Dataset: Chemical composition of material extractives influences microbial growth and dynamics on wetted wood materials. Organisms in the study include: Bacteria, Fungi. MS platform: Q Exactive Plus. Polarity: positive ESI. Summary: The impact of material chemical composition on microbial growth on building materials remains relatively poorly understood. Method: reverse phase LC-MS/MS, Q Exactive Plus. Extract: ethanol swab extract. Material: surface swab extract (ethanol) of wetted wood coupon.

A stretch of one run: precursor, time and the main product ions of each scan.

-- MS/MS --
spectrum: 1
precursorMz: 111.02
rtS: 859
|#|mass|int|
|:-:|:-:|:-:|
|1|49.9992|66|
|2|56.9648|86|
|3|68.9933|93|
|4|72.9370|154|
|5|74.9373|90|
|6|77.9986|188|
|7|78.9989|957|
|8|79.9963|338|
|9|83.9962|121|
|10|84.9455|89|
|11|87.0041|115|
|12|88.0040|999|
|13|89.0018|199|
|14|98.9610|384|

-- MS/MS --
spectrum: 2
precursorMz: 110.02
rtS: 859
|#|mass|int|
|:-:|:-:|:-:|
|1|56.9649|137|
|2|70.0125|118|
|3|71.9401|608|
|4|72.9370|825|
|5|73.0410|129|
|6|77.9985|875|
|7|78.9987|883|
|8|83.9964|143|
|9|87.0035|445|
|10|88.0039|999|
|11|89.0905|105|
|12|98.9612|491|

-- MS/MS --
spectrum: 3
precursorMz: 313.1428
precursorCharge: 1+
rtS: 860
|#|mass|int|
|:-:|:-:|:-:|
|1|84.9595|165|
|2|91.0540|999|
|3|107.0492|27|
|4|149.0231|460|
|5|173.9033|30|
|6|174.8999|320|
|7|192.9095|26|
|8|201.8980|106|
|9|202.8945|347|
|10|220.9053|50|
|11|229.8934|123|
|12|230.8898|478|
|13|247.9039|26|
|14|248.9008|119|

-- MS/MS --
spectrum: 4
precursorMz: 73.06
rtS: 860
|#|mass|int|
|:-:|:-:|:-:|
|1|55.4352|999|
|2|56.0496|992|
|3|58.8608|918|
|4|62.6396|909|

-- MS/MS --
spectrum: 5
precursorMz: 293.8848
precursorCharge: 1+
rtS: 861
|#|mass|int|
|:-:|:-:|:-:|
|1|115.0386|218|
|2|115.9639|46|
|3|129.0179|166|
|4|149.1474|43|
|5|157.0492|999|
|6|178.0077|46|
|7|210.9132|79|
|8|228.9235|59|
|9|257.9081|45|

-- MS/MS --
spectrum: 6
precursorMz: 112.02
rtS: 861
|#|mass|int|
|:-:|:-:|:-:|
|1|56.9649|198|
|2|70.0125|209|
|3|71.9402|189|
|4|74.9373|94|
|5|78.9989|984|
|6|79.9964|584|
|7|83.9965|90|
|8|88.0042|999|
|9|89.0019|736|
|10|90.0005|119|
|11|97.9533|133|
|12|98.0070|104|
|13|98.9610|144|
|14|100.9567|158|

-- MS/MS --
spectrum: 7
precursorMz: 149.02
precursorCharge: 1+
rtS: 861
|#|mass|int|
|:-:|:-:|:-:|
|1|59.0494|313|
|2|73.0122|101|
|3|73.0647|556|
|4|77.0201|60|
|5|82.0175|208|
|6|87.0278|372|
|7|91.0227|90|
|8|96.0330|727|
|9|100.9906|51|
|10|105.0386|451|
|11|121.0283|126|
|12|132.0034|51|
|13|145.0171|249|
|14|149.0232|999|

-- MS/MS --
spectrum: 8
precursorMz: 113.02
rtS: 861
|#|mass|int|
|:-:|:-:|:-:|
|1|72.9368|231|
|2|72.9903|215|
|3|79.0541|230|
|4|79.9963|218|
|5|81.9955|513|
|6|89.0018|999|
|7|91.0008|177|
|8|96.0804|133|

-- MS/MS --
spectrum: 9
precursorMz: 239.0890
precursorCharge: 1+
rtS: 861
|#|mass|int|
|:-:|:-:|:-:|
|1|59.0492|336|
|2|84.9597|246|
|3|103.0752|89|
|4|105.0333|999|
|5|113.9635|107|
|6|154.9662|110|
|7|155.9667|155|
|8|156.9650|119|
|9|156.9812|131|
|10|162.9704|98|
|11|163.0750|595|
|12|165.9521|101|
|13|174.9585|90|
|14|239.0886|655|

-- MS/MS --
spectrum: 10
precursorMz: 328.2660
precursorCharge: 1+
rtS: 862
|#|mass|int|
|:-:|:-:|:-:|
|1|75.0260|999|
|2|84.9595|109|
|3|93.0365|83|
|4|98.9841|278|
|5|117.0728|147|
|6|190.8721|113|
|7|208.8827|89|
|8|218.8667|143|
|9|236.8786|78|
|10|245.8636|124|
|11|246.8620|324|
|12|263.8755|41|
|13|264.8728|142|
|14|286.2195|126|

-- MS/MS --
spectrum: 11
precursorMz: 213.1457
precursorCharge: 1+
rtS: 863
|#|mass|int|
|:-:|:-:|:-:|
|1|84.9596|608|
|2|88.9524|380|
|3|113.9402|246|
|4|113.9634|162|
|5|125.9639|658|
|6|125.9857|200|
|7|126.9720|237|
|8|130.9328|170|
|9|130.9581|150|
|10|131.9296|999|
|11|137.9639|358|
|12|154.9666|737|
|13|172.9774|147|
|14|213.1459|632|

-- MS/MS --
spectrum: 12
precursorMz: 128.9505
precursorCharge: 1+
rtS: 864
|#|mass|int|
|:-:|:-:|:-:|
|1|71.9401|86|
|2|76.0015|58|
|3|77.0009|98|
|4|77.0202|43|
|5|85.0067|119|
|6|86.0061|74|
|7|89.0080|50|
|8|89.0595|55|
|9|98.0135|57|
|10|109.9691|104|
|11|111.9681|759|
|12|112.9665|999|
|13|125.9837|48|
|14|126.9821|71|

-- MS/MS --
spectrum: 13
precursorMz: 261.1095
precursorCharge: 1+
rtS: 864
|#|mass|int|
|:-:|:-:|:-:|
|1|53.9138|55|
|2|56.9650|52|
|3|58.0323|56|
|4|75.0260|106|
|5|95.9695|58|
|6|129.0218|134|
|7|137.9639|516|
|8|147.0330|93|
|9|173.0480|999|
|10|191.0586|719|
|11|219.0526|957|
|12|261.1084|97|

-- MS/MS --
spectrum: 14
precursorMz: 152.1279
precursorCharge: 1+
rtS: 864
|#|mass|int|
|:-:|:-:|:-:|
|1|73.0647|214|
|2|78.9989|590|
|3|79.9966|196|
|4|83.9966|137|
|5|88.0041|523|
|6|89.0018|196|
|7|89.0596|125|
|8|91.0089|140|
|9|100.0140|225|
|10|111.9682|147|
|11|115.9640|999|
|12|117.9594|368|
|13|133.9745|174|
|14|138.9799|225|

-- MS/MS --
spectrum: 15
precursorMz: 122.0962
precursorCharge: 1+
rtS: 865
|#|mass|int|
|:-:|:-:|:-:|
|1|56.9650|400|
|2|61.0074|999|
|3|70.0125|958|
|4|70.9803|27|
|5|77.0202|72|
|6|79.0177|247|
|7|86.0255|40|
|8|122.0962|41|

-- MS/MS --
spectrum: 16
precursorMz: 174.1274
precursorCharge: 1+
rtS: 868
|#|mass|int|
|:-:|:-:|:-:|
|1|84.9596|155|
|2|97.9688|40|
|3|104.0085|248|
|4|113.9635|155|
|5|115.0078|46|
|6|122.0189|180|
|7|130.9663|67|
|8|132.0034|999|
|9|132.0806|51|
|10|133.0070|116|
|11|133.9267|100|
|12|141.9587|74|
|13|150.0139|153|
|14|174.1272|276|

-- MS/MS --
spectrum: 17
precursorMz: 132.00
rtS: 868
|#|mass|int|
|:-:|:-:|:-:|
|1|72.9370|122|
|2|75.0260|85|
|3|78.9988|417|
|4|79.9965|194|
|5|83.9966|63|
|6|88.0041|476|
|7|89.0018|233|
|8|95.0119|49|
|9|98.9612|96|
|10|113.9635|386|
|11|114.9663|95|
|12|115.9639|999|
|13|117.9593|482|
|14|129.9796|50|

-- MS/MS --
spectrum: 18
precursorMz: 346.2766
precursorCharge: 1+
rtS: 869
|#|mass|int|
|:-:|:-:|:-:|
|1|75.0260|999|
|2|76.0255|27|
|3|89.0416|44|
|4|93.0365|97|
|5|107.0522|18|
|6|117.0729|155|
|7|230.2109|42|
|8|242.2303|52|
|9|260.2407|21|
|10|286.2192|585|
|11|287.2215|83|
|12|304.2296|257|
|13|305.2334|26|

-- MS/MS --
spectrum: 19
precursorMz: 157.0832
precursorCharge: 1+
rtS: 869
|#|mass|int|
|:-:|:-:|:-:|
|1|56.9649|168|
|2|69.0697|51|
|3|72.9369|107|
|4|73.9372|26|
|5|74.9375|256|
|6|78.9968|145|
|7|97.9532|67|
|8|106.9917|137|
|9|111.9680|29|
|10|113.9636|212|
|11|114.9645|98|
|12|115.9639|999|
|13|139.1115|25|
|14|157.0833|939|

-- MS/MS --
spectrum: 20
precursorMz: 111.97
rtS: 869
|#|mass|int|
|:-:|:-:|:-:|
|1|56.9650|559|
|2|61.0074|282|
|3|69.0698|81|
|4|70.0125|475|
|5|70.9416|78|
|6|78.9988|579|
|7|79.0178|165|
|8|79.9965|175|
|9|83.9965|82|
|10|88.0040|999|
|11|89.0016|572|
|12|97.0091|88|
|13|98.9610|118|
|14|100.9569|97|

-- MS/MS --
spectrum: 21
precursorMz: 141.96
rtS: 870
|#|mass|int|
|:-:|:-:|:-:|
|1|56.9425|17|
|2|56.9649|96|
|3|61.0074|816|
|4|70.0125|999|
|5|77.0202|44|
|6|79.0177|381|
|7|86.0256|20|
|8|88.0231|26|
|9|97.9686|17|
|10|100.9565|29|
|11|102.0127|20|
|12|108.9615|17|
|13|113.9633|30|
|14|126.9718|17|

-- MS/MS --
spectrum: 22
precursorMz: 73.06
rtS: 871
|#|mass|int|
|:-:|:-:|:-:|
|1|51.9580|939|
|2|57.8370|819|
|3|59.7924|838|
|4|61.7559|999|
|5|63.8566|897|
|6|63.9280|991|
|7|64.1473|900|

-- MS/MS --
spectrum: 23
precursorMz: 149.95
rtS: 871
|#|mass|int|
|:-:|:-:|:-:|
|1|59.0493|506|
|2|68.9934|75|
|3|73.0647|928|
|4|77.9987|161|
|5|87.0041|113|
|6|104.0084|113|
|7|105.0333|83|
|8|110.0088|109|
|9|111.9683|77|
|10|113.9635|999|
|11|121.0284|216|
|12|122.0189|119|
|13|127.9788|84|
|14|132.0034|248|

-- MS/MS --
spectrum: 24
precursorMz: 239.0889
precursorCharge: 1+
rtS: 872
|#|mass|int|
|:-:|:-:|:-:|
|1|59.0491|251|
|2|84.9593|52|
|3|103.0747|54|
|4|105.0333|999|
|5|106.0369|66|
|6|111.9676|39|
|7|113.9635|157|
|8|139.9629|208|
|9|143.0676|43|
|10|155.9674|47|
|11|156.9807|81|
|12|163.0752|724|
|13|239.0884|588|

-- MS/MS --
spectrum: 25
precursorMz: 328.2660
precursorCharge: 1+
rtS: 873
|#|mass|int|
|:-:|:-:|:-:|
|1|75.0260|910|
|2|93.0363|41|
|3|98.9841|393|
|4|117.0728|98|
|5|172.8618|41|
|6|190.8720|328|
|7|208.8829|358|
|8|218.8670|523|
|9|222.8990|38|
|10|236.8777|335|
|11|246.8618|999|
|12|264.8723|394|
|13|286.2187|149|
|14|304.2296|40|

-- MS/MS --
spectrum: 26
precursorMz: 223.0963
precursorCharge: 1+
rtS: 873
|#|mass|int|
|:-:|:-:|:-:|
|1|56.9425|45|
|2|72.9371|89|
|3|97.9686|434|
|4|113.9635|861|
|5|127.9791|55|
|6|137.9641|101|
|7|139.9632|37|
|8|140.9613|54|
|9|141.9584|999|
|10|149.0231|486|
|11|159.9458|37|
|12|159.9688|55|
|13|177.0544|46|
|14|182.9614|37|

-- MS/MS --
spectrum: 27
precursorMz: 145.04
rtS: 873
|#|mass|int|
|:-:|:-:|:-:|
|1|62.9292|170|
|2|63.0039|71|
|3|72.0090|70|
|4|81.0144|29|
|5|84.9596|34|
|6|100.0756|94|
|7|103.9555|999|
|8|104.0086|294|
|9|104.9590|23|
|10|121.9661|334|
|11|122.0192|258|
|12|131.9617|65|
|13|135.9816|31|
|14|136.0349|25|

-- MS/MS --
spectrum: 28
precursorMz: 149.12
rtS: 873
|#|mass|int|
|:-:|:-:|:-:|
|1|59.0493|606|
|2|73.0122|69|
|3|73.0647|999|
|4|82.0173|117|
|5|87.0277|196|
|6|96.0330|469|
|7|104.0083|92|
|8|105.0329|63|
|9|105.0389|207|
|10|121.0283|243|
|11|122.0190|92|
|12|130.9664|50|
|13|132.0034|255|
|14|145.0170|160|

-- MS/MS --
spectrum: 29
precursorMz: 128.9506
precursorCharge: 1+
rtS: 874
|#|mass|int|
|:-:|:-:|:-:|
|1|55.0543|28|
|2|67.9958|37|
|3|70.9417|63|
|4|77.0009|120|
|5|81.9986|31|
|6|83.0855|47|
|7|85.0066|36|
|8|86.0062|89|
|9|88.0755|34|
|10|89.0595|74|
|11|109.9689|33|
|12|111.9681|999|
|13|112.9665|342|
|14|125.9837|77|

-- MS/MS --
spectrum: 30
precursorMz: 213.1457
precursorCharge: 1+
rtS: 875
|#|mass|int|
|:-:|:-:|:-:|
|1|84.9596|220|
|2|88.9523|88|
|3|96.9607|161|
|4|108.9610|72|
|5|113.9401|39|
|6|113.9633|173|
|7|125.9640|143|
|8|126.9715|131|
|9|128.9505|159|
|10|131.9296|999|
|11|131.9503|95|
|12|137.9639|92|
|13|154.9666|198|
|14|213.1454|344|

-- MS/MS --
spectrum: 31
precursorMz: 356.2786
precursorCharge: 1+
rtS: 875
|#|mass|int|
|:-:|:-:|:-:|
|1|118.0775|177|
|2|133.0646|26|
|3|133.1011|26|
|4|159.0807|58|
|5|159.1162|25|
|6|160.1244|46|
|7|161.0959|999|
|8|162.0990|54|
|9|175.1116|55|
|10|176.1195|341|
|11|177.0907|438|
|12|193.1224|22|
|13|249.1846|820|
|14|250.1875|97|

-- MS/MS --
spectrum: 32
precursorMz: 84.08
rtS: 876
|#|mass|int|
|:-:|:-:|:-:|
|1|55.0544|255|
|2|56.0496|548|
|3|57.9905|222|
|4|84.0806|999|

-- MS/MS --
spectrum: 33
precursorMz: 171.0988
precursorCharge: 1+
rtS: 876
|#|mass|int|
|:-:|:-:|:-:|
|1|72.9371|422|
|2|88.9319|89|
|3|88.9525|133|
|4|89.9398|255|
|5|96.9609|136|
|6|99.9478|106|
|7|112.9557|159|
|8|113.9636|105|
|9|128.9506|344|
|10|129.9591|275|
|11|130.0078|381|
|12|130.9664|999|
|13|148.9772|88|
|14|171.0990|263|

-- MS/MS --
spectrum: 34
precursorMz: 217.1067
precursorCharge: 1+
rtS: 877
|#|mass|int|
|:-:|:-:|:-:|
|1|55.0542|48|
|2|69.0696|85|
|3|83.0491|229|
|4|101.0594|98|
|5|111.0440|558|
|6|128.9505|49|
|7|133.9270|66|
|8|155.0700|999|
|9|156.0733|51|
|10|158.9734|72|
|11|173.0806|790|
|12|174.0838|46|
|13|199.0960|73|
|14|217.1060|826|

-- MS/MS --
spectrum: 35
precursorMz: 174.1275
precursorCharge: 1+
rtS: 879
|#|mass|int|
|:-:|:-:|:-:|
|1|80.9925|29|
|2|84.9594|134|
|3|104.0085|290|
|4|113.9634|206|
|5|122.0191|211|
|6|130.9666|108|
|7|131.9296|63|
|8|132.0034|999|
|9|132.0809|26|
|10|133.0071|103|
|11|133.9266|158|
|12|141.9586|67|
|13|150.0140|177|
|14|174.1275|315|

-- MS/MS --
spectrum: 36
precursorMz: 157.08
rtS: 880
|#|mass|int|
|:-:|:-:|:-:|
|1|56.9650|197|
|2|69.0697|27|
|3|72.9371|183|
|4|73.9373|35|
|5|74.9376|147|
|6|78.9969|196|
|7|97.9912|30|
|8|106.9918|207|
|9|111.9685|35|
|10|113.9636|253|
|11|114.9656|133|
|12|115.9641|741|
|13|116.9630|34|
|14|157.0835|999|

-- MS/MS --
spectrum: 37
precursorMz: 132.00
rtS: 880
|#|mass|int|
|:-:|:-:|:-:|
|1|72.9370|357|
|2|75.0259|103|
|3|77.9988|60|
|4|78.9988|387|
|5|79.9965|199|
|6|83.9966|61|
|7|88.0040|508|
|8|89.0018|220|
|9|98.9611|73|
|10|113.9635|953|
|11|114.9661|210|
|12|115.9638|999|
|13|117.9592|468|
|14|127.9792|72|

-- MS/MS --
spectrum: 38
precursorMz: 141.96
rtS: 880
|#|mass|int|
|:-:|:-:|:-:|
|1|56.9424|72|
|2|56.9650|98|
|3|61.0074|853|
|4|67.9347|16|
|5|70.0125|999|
|6|72.9369|37|
|7|77.0201|36|
|8|79.0177|409|
|9|86.0255|16|
|10|88.0230|17|
|11|97.9685|80|
|12|100.9567|33|
|13|102.0125|56|
|14|113.9637|155|

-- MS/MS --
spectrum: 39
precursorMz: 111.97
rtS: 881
|#|mass|int|
|:-:|:-:|:-:|
|1|56.9650|999|
|2|61.0074|557|
|3|67.0542|205|
|4|69.0697|95|
|5|70.0126|761|
|6|70.9415|181|
|7|71.9402|58|
|8|78.9987|387|
|9|79.0177|306|
|10|79.9963|233|
|11|88.0041|534|
|12|89.0018|533|
|13|95.0117|80|
|14|98.9612|80|

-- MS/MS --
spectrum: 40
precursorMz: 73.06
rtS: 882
|#|mass|int|
|:-:|:-:|:-:|
|1|71.0164|999|

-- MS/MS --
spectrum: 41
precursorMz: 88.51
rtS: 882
|#|mass|int|
|:-:|:-:|:-:|
|1|56.9649|96|
|2|70.0651|999|
|3|72.0443|584|

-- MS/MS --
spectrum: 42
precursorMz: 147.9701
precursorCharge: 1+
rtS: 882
|#|mass|int|
|:-:|:-:|:-:|
|1|59.0494|624|
|2|73.0647|999|
|3|77.9985|91|
|4|93.0698|114|
|5|104.0087|245|
|6|105.0331|98|
|7|105.9627|101|
|8|107.0854|72|
|9|110.0088|136|
|10|113.9636|578|
|11|121.0283|234|
|12|122.0192|198|
|13|130.9660|73|
|14|132.0035|650|

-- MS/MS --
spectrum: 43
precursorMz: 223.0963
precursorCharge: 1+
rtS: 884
|#|mass|int|
|:-:|:-:|:-:|
|1|56.9425|41|
|2|72.9371|86|
|3|97.9687|438|
|4|113.9636|812|
|5|127.9792|51|
|6|129.1384|42|
|7|137.9640|96|
|8|139.9632|42|
|9|140.9615|41|
|10|141.9585|999|
|11|149.0232|767|
|12|159.9689|46|
|13|177.0546|72|
|14|182.9616|39|

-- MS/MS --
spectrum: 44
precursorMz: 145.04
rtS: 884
|#|mass|int|
|:-:|:-:|:-:|
|1|62.9291|168|
|2|63.0038|67|
|3|72.0089|75|
|4|78.9968|23|
|5|81.0141|25|
|6|84.9595|54|
|7|100.0755|120|
|8|103.9554|999|
|9|104.0084|402|
|10|121.9659|332|
|11|122.0190|364|
|12|131.9614|64|
|13|135.9816|29|
|14|136.0345|35|

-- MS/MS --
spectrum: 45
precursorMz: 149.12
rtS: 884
|#|mass|int|
|:-:|:-:|:-:|
|1|59.0493|579|
|2|73.0122|66|
|3|73.0646|999|
|4|82.0174|101|
|5|87.0277|182|
|6|91.0225|63|
|7|96.0329|413|
|8|104.0086|98|
|9|105.0388|254|
|10|113.9634|61|
|11|121.0282|208|
|12|122.0188|78|
|13|132.0033|276|
|14|145.0170|157|

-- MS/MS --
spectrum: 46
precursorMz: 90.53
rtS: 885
|#|mass|int|
|:-:|:-:|:-:|
|1|51.9660|32|
|2|56.9650|999|
|3|61.0074|59|
|4|65.0385|107|
|5|72.0807|191|
|6|86.9540|43|

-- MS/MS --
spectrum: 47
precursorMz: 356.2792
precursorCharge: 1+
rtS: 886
|#|mass|int|
|:-:|:-:|:-:|
|1|118.0777|163|
|2|133.1013|23|
|3|159.0806|61|
|4|159.1166|25|
|5|160.1245|28|
|6|161.0958|999|
|7|162.0997|20|
|8|175.1112|48|
|9|176.1193|318|
|10|177.0907|409|
|11|177.1234|17|
|12|178.0943|22|
|13|249.1844|868|
|14|250.1890|59|

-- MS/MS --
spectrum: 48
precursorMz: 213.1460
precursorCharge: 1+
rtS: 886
|#|mass|int|
|:-:|:-:|:-:|
|1|84.9596|259|
|2|88.9523|86|
|3|90.9029|77|
|4|96.9608|116|
|5|113.9635|215|
|6|125.9641|70|
|7|126.9716|100|
|8|128.9507|140|
|9|130.9578|69|
|10|131.9296|999|
|11|131.9505|68|
|12|149.9402|90|
|13|154.9665|213|
|14|213.1455|314|

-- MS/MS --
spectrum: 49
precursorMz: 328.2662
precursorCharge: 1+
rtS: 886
|#|mass|int|
|:-:|:-:|:-:|
|1|75.0260|699|
|2|93.0366|27|
|3|98.9840|379|
|4|117.0729|89|
|5|172.8619|85|
|6|190.8721|275|
|7|208.8827|364|
|8|218.8672|579|
|9|236.8775|345|
|10|245.8658|79|
|11|246.8620|999|
|12|264.8725|435|
|13|286.2197|84|
|14|304.2311|30|

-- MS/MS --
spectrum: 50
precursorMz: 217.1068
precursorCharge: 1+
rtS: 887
|#|mass|int|
|:-:|:-:|:-:|
|1|55.0542|51|
|2|69.0699|82|
|3|83.0490|257|
|4|101.0596|99|
|5|111.0439|534|
|6|130.9786|58|
|7|132.9942|50|
|8|133.9265|70|
|9|155.0700|999|
|10|158.9736|73|
|11|173.0806|802|
|12|176.9839|71|
|13|199.0961|46|
|14|217.1061|661|

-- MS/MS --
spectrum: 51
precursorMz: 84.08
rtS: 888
|#|mass|int|
|:-:|:-:|:-:|
|1|50.0480|257|
|2|52.9339|225|
|3|53.0023|234|
|4|55.0543|241|
|5|56.0495|519|
|6|79.9244|278|
|7|84.0807|999|

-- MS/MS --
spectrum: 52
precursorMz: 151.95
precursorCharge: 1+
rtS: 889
|#|mass|int|
|:-:|:-:|:-:|
|1|70.9417|212|
|2|73.0647|999|
|3|78.9988|173|
|4|88.0040|155|
|5|89.0595|546|
|6|93.0697|56|
|7|100.0138|61|
|8|111.9681|503|
|9|113.9635|299|
|10|115.9639|255|
|11|117.0908|170|
|12|117.9593|58|
|13|135.1013|397|
|14|138.9795|57|

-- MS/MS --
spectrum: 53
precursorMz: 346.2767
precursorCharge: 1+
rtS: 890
|#|mass|int|
|:-:|:-:|:-:|
|1|75.0259|999|
|2|76.0255|34|
|3|89.0415|18|
|4|93.0364|79|
|5|117.0728|163|
|6|230.2118|48|
|7|235.8706|32|
|8|242.2292|54|
|9|253.8799|12|
|10|260.2414|13|
|11|286.2191|621|
|12|287.2223|70|
|13|304.2292|303|
|14|305.2339|41|

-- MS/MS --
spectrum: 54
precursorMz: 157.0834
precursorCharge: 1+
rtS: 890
|#|mass|int|
|:-:|:-:|:-:|
|1|56.9650|236|
|2|69.0697|67|
|3|72.9369|178|
|4|73.9373|65|
|5|74.9378|133|
|6|78.9970|188|
|7|97.0647|33|
|8|106.9918|207|
|9|111.9682|100|
|10|113.9636|243|
|11|114.9658|114|
|12|115.9639|625|
|13|116.9628|75|
|14|157.0835|999|

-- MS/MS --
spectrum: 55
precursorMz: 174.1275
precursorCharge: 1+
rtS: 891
|#|mass|int|
|:-:|:-:|:-:|
|1|72.9369|23|
|2|84.9597|82|
|3|104.0084|249|
|4|109.1011|18|
|5|113.9633|115|
|6|122.0189|206|
|7|130.9661|93|
|8|131.9297|38|
|9|132.0033|999|
|10|133.0071|102|
|11|133.9267|147|
|12|141.9586|41|
|13|150.0137|143|
|14|174.1272|268|

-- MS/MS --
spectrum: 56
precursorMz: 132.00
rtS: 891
|#|mass|int|
|:-:|:-:|:-:|
|1|72.9371|516|
|2|75.0261|89|
|3|77.9986|60|
|4|78.9988|307|
|5|79.9965|118|
|6|87.0041|67|
|7|88.0041|368|
|8|89.0018|223|
|9|98.9614|67|
|10|113.9636|999|
|11|114.9656|180|
|12|115.9639|824|
|13|117.9594|382|
|14|127.9791|74|

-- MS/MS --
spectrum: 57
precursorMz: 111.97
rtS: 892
|#|mass|int|
|:-:|:-:|:-:|
|1|56.9650|999|
|2|61.0073|478|
|3|67.0541|148|
|4|69.0696|74|
|5|70.0126|991|
|6|70.9415|89|
|7|78.9987|163|
|8|79.0176|429|
|9|79.9965|305|
|10|80.0871|69|
|11|88.0041|766|
|12|89.0017|590|
|13|93.0695|83|

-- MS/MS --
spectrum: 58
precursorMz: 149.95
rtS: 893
|#|mass|int|
|:-:|:-:|:-:|
|1|59.0493|536|
|2|73.0647|999|
|3|74.0680|82|
|4|80.9923|68|
|5|93.0696|53|
|6|104.0085|221|
|7|105.0332|71|
|8|105.9627|62|
|9|110.0087|101|
|10|113.9635|257|
|11|121.0284|242|
|12|122.0191|172|
|13|130.9663|69|
|14|132.0034|551|

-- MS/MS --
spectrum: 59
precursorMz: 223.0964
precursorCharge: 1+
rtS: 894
|#|mass|int|
|:-:|:-:|:-:|
|1|56.9424|37|
|2|72.9370|83|
|3|97.9686|410|
|4|113.9636|854|
|5|127.9792|53|
|6|129.1383|38|
|7|137.9640|79|
|8|140.9614|33|
|9|141.9585|999|
|10|149.0232|833|
|11|150.0263|41|
|12|159.9689|48|
|13|177.0546|75|
|14|182.9618|32|

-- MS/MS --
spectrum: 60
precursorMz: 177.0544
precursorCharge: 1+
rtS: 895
|#|mass|int|
|:-:|:-:|:-:|
|1|55.9346|33|
|2|78.9968|19|
|3|89.9396|20|
|4|96.9609|130|
|5|106.9918|26|
|6|107.9504|24|
|7|113.9634|42|
|8|114.9712|32|
|9|117.9345|52|
|10|120.0807|30|
|11|128.9506|103|
|12|135.9453|40|
|13|149.0232|999|
|14|150.0263|60|

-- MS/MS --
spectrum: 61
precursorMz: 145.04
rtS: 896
|#|mass|int|
|:-:|:-:|:-:|
|1|60.9866|37|
|2|62.9291|170|
|3|63.0037|41|
|4|72.0089|44|
|5|78.9968|31|
|6|84.9595|177|
|7|100.0754|159|
|8|103.9554|999|
|9|104.0084|631|
|10|121.9659|311|
|11|122.0190|591|
|12|131.9617|67|
|13|135.9814|41|
|14|136.0348|64|

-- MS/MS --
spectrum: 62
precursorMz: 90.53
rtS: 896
|#|mass|int|
|:-:|:-:|:-:|
|1|56.9650|999|
|2|61.0073|87|
|3|65.0385|81|
|4|70.0125|127|
|5|70.0786|13|
|6|70.9803|63|
|7|72.0807|95|
|8|72.9369|21|
|9|79.0177|26|
|10|79.9081|14|

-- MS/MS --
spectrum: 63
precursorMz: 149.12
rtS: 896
|#|mass|int|
|:-:|:-:|:-:|
|1|59.0493|509|
|2|73.0647|999|
|3|82.0174|70|
|4|87.0277|128|
|5|89.9396|60|
|6|96.0330|200|
|7|104.0086|129|
|8|105.0330|53|
|9|105.0392|90|
|10|121.0283|232|
|11|122.0191|122|
|12|130.9662|96|
|13|132.0034|348|
|14|145.0168|79|

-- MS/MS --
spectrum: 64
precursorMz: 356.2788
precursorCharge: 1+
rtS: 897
|#|mass|int|
|:-:|:-:|:-:|
|1|118.0776|169|
|2|133.0643|27|
|3|133.1012|46|
|4|159.0805|47|
|5|159.1164|22|
|6|160.1247|64|
|7|161.0958|999|
|8|162.0993|52|
|9|175.1124|56|
|10|176.1192|314|
|11|177.0907|421|
|12|178.0942|22|
|13|249.1846|961|
|14|250.1886|67|

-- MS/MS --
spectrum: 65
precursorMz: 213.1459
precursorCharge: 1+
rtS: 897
|#|mass|int|
|:-:|:-:|:-:|
|1|84.9597|227|
|2|96.9608|141|
|3|108.9612|71|
|4|113.9637|197|
|5|125.9641|82|
|6|125.9859|80|
|7|126.9718|92|
|8|128.9503|147|
|9|131.9296|999|
|10|131.9504|106|
|11|149.9609|81|
|12|154.9669|153|
|13|172.9775|77|
|14|213.1457|354|

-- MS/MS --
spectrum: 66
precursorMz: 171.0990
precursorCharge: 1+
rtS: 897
|#|mass|int|
|:-:|:-:|:-:|
|1|72.9371|304|
|2|88.9321|71|
|3|88.9525|88|
|4|89.9399|267|
|5|96.9609|156|
|6|99.9479|84|
|7|112.9558|203|
|8|113.9636|75|
|9|128.9507|380|
|10|129.9593|192|
|11|130.0079|303|
|12|130.9664|999|
|13|148.9772|76|
|14|171.0992|220|

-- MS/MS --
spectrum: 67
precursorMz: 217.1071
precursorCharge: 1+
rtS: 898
|#|mass|int|
|:-:|:-:|:-:|
|1|55.0543|48|
|2|69.0699|89|
|3|83.0491|227|
|4|101.0594|105|
|5|111.0441|530|
|6|128.9504|48|
|7|155.0702|999|
|8|156.0733|66|
|9|158.9740|46|
|10|173.0808|824|
|11|174.0848|55|
|12|176.9844|65|
|13|199.0966|75|
|14|217.1064|656|

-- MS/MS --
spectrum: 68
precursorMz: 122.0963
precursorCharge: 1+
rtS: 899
|#|mass|int|
|:-:|:-:|:-:|
|1|56.9651|406|
|2|61.0075|906|
|3|70.0126|999|
|4|70.9804|29|
|5|77.0204|71|
|6|79.0178|298|
|7|86.0256|53|
|8|88.0230|13|
|9|122.0963|50|

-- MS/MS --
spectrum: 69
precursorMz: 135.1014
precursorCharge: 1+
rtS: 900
|#|mass|int|
|:-:|:-:|:-:|
|1|73.0647|999|
|2|74.0680|37|
|3|89.0596|223|
|4|117.0909|28|

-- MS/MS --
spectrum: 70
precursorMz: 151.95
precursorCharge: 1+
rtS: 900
|#|mass|int|
|:-:|:-:|:-:|
|1|59.0492|42|
|2|70.9418|168|
|3|73.0647|999|
|4|78.9988|78|
|5|88.0041|60|
|6|89.0595|587|
|7|93.0697|60|
|8|107.0853|54|
|9|111.9681|417|
|10|113.9634|102|
|11|115.9639|123|
|12|117.0908|192|
|13|125.0597|51|
|14|135.1013|391|
